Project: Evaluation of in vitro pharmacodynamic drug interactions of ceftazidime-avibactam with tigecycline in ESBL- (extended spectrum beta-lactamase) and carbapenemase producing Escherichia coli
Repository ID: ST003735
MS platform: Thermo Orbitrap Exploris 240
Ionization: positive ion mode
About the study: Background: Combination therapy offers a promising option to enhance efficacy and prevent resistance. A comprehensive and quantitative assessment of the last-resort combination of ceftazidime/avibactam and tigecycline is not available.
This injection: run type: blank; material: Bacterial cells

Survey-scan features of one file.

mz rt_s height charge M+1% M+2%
280.837 506 9.0e4 - - -
282.834 506 5.8e4 - - -
542.758 506 5.3e4 - - -
240.142 506 4.7e4 - - -
406.783 506 4.0e4 - - -
182.092 507 9.4e4 - - -
377.130 507 7.9e4 - - -
408.781 507 5.0e4 - - -
204.226 507 4.9e4 - - -
476.768 507 4.2e4 - - -
142.938 508 9.6e5 - - -
144.934 508 5.3e4 - - -
173.078 508 4.7e4 - - -
134.035 508 3.2e4 - - -
500.784 509 6.6e4 - - -
98.096 509 3.4e4 - - -
84.081 510 2.6e5 - - -
116.068 510 1.8e5 - - -
364.810 510 9.8e4 - - -
308.847 510 5.2e4 - - -
275.198 510 4.7e4 - - -
225.160 510 3.8e4 - - -
374.839 511 2.1e5 - - -
510.813 511 9.7e4 - - -
432.797 511 8.2e4 - - -
439.120 511 6.2e4 - - -
578.801 511 6.1e4 - - -
568.772 511 5.9e4 - - -
263.142 511 5.0e4 - - -
636.759 511 4.1e4 - - -
366.807 511 3.8e4 - - -
212.111 511 3.3e4 - - -
306.851 512 4.1e5 - - -
140.068 512 9.0e4 - - -
559.516 512 9.0e4 1 43 -
516.770 512 8.1e4 - - -
276.205 512 8.1e4 - - -
506.741 512 6.3e4 - - -
587.547 512 5.6e4 1 51 -
152.070 512 4.5e4 - - -
305.149 512 3.4e4 - - -
247.108 513 1.8e6 1 8 -
303.214 513 1.2e6 1 12 -
225.127 513 2.6e5 - - -
325.195 513 1.7e5 - - -
442.826 513 1.4e5 - - -
448.783 513 1.2e5 - - -
263.082 513 1.1e5 - - -
257.197 513 8.3e4 - - -
286.865 513 6.4e4 - - -
710.663 513 5.4e4 - - -
685.434 513 5.1e4 - - -
129.138 513 3.8e4 - - -
74.096 514 5.1e5 - - -
203.223 514 4.8e5 - - -
426.801 514 1.7e5 - - -
175.119 514 8.4e4 - - -
461.102 514 6.0e4 - - -
584.757 514 4.6e4 - - -
688.680 514 4.1e4 - - -
123.103 514 3.8e4 - - -
120.065 515 1.7e6 - - -
284.869 515 4.2e5 - - -
84.081 515 3.0e5 - - -
590.714 515 1.1e5 - - -
568.731 515 7.7e4 - - -
146.165 515 4.6e4 - - -
458.280 515 4.5e4 - - -
406.814 515 4.2e4 - - -
732.644 515 3.5e4 - - -
167.081 515 3.2e4 - - -
644.716 516 1.3e5 - - -
284.171 516 7.1e4 - - -
195.122 516 5.5e4 - - -
581.051 516 4.4e4 - - -
61.011 516 4.4e4 - - -
129.594 516 4.4e4 - - -
132.065 517 1.4e6 - - -
546.750 517 1.1e5 - - -
417.139 517 8.1e4 - - -
666.699 517 5.4e4 - - -
119.118 517 4.9e4 - - -
258.181 517 4.5e4 - - -
559.070 517 4.4e4 - - -
168.077 517 4.2e4 - - -
256.177 517 3.3e4 - - -
183.149 517 1.3e5 - - -
334.338 517 7.0e4 - - -
537.088 517 6.1e4 - - -
657.036 517 4.8e4 - - -
271.129 517 3.8e4 - - -
109.076 517 3.4e4 - - -
515.106 518 6.7e4 - - -
138.055 518 4.9e4 - - -
370.233 518 4.7e4 - - -
438.379 518 3.4e4 - - -
404.819 519 2.9e5 - - -
524.768 519 2.0e5 - - -
122.096 519 1.5e5 - - -
212.106 519 7.9e4 - - -
